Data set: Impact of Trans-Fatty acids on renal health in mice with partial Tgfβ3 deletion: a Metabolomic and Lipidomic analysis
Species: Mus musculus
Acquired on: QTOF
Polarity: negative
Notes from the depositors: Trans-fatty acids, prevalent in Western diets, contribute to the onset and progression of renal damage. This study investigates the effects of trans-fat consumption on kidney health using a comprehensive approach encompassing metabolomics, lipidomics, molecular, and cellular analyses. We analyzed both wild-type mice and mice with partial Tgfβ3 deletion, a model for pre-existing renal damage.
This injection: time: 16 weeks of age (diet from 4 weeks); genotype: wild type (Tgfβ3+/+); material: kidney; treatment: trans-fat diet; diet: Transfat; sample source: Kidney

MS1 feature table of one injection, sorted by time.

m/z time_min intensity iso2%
163.925 24.25 1.0e3 -
1024.927 24.25 9.9e2 -
137.902 24.26 1.0e3 -
204.957 24.28 1.0e3 -
1024.942 24.33 9.1e2 -
95.953 24.35 1.0e3 -
104.996 24.38 1.1e3 -
1122.924 24.38 9.6e2 -
225.898 24.38 9.5e2 -
146.960 24.40 2.2e3 -
118.980 24.40 1.2e3 -
254.931 24.41 1.4e3 -
180.906 24.43 1.8e3 -
294.987 24.43 1.4e3 -
217.952 24.43 1.0e3 -
160.985 24.45 2.5e3 -
742.955 24.46 1.6e3 -
488.967 24.46 9.5e2 -
863.689 24.48 1.0e3 -
1080.929 24.48 9.8e2 -
172.869 24.48 8.7e2 -
862.686 24.50 9.9e2 -
374.988 24.51 1.2e3 -
412.975 24.51 8.7e2 -
530.866 24.53 1.0e3 -
946.949 24.56 1.1e3 -
712.837 24.56 9.8e2 -
174.908 24.56 8.9e2 -
204.956 24.58 1.4e3 -
806.972 24.58 1.3e3 -
507.876 24.58 8.7e2 -
165.979 24.60 1.3e3 -
275.905 24.60 1.2e3 -
260.917 24.60 1.0e3 -
488.830 24.60 9.7e2 -
233.941 24.60 9.2e2 -
226.966 24.61 3.6e3 -
760.956 24.61 8.7e2 -
266.151 24.63 1.1e3 -
178.993 24.63 1.1e3 -
324.886 24.65 1.1e3 -
180.900 24.66 1.9e3 -
443.830 24.66 1.2e3 -
270.978 24.66 1.1e3 -
94.920 24.68 1.1e3 -
186.981 24.68 8.9e2 -
137.900 24.71 1.0e3 -
222.949 24.71 9.1e2 -
375.951 24.75 1.0e3 -
151.896 24.75 9.9e2 -
322.893 24.78 1.0e3 -
299.934 24.78 9.3e2 -
410.986 24.78 8.7e2 -
178.951 24.80 1.3e3 -
328.955 24.80 1.0e3 -
374.986 24.81 1.0e3 -
272.959 24.81 9.2e2 -
650.866 24.83 1.7e3 -
222.950 24.83 8.7e2 -
225.898 24.85 1.0e3 -
1074.928 24.85 9.3e2 -
146.960 24.86 2.3e3 -
1024.939 24.86 1.1e3 -
596.976 24.86 1.0e3 -
113.989 24.86 9.5e2 -
488.829 24.88 8.8e2 -
269.131 24.90 1.3e3 -
178.953 24.90 1.1e3 -
104.956 24.90 1.0e3 -
117.000 24.91 2.7e3 -
324.886 24.91 1.3e3 -
368.978 24.91 8.8e2 -
135.912 24.93 1.6e3 -
796.960 24.93 1.5e3 -
450.979 24.98 9.3e2 -
372.901 25.03 1.5e3 -
152.903 25.03 1.1e3 -
254.932 25.05 1.1e3 -
328.955 25.06 9.1e2 -
176.909 25.10 1.2e3 -
371.901 25.10 9.6e2 -
365.889 25.11 1.1e3 -
137.899 25.11 9.4e2 -
163.978 25.11 9.3e2 -
231.931 25.15 1.2e3 -
180.914 25.16 1.6e3 -
724.870 25.16 1.0e3 -
270.980 25.16 1.0e3 -
322.891 25.16 9.8e2 -
227.968 25.16 9.0e2 -
180.900 25.18 1.7e3 -
240.062 25.20 1.0e3 -
163.926 25.21 1.1e3 -
114.949 25.21 9.0e2 -
116.986 25.23 1.6e3 -
974.935 25.23 1.3e3 -
160.989 25.25 2.9e3 -
322.889 25.25 1.0e3 -
290.934 25.25 9.6e2 -
308.909 25.25 8.7e2 -
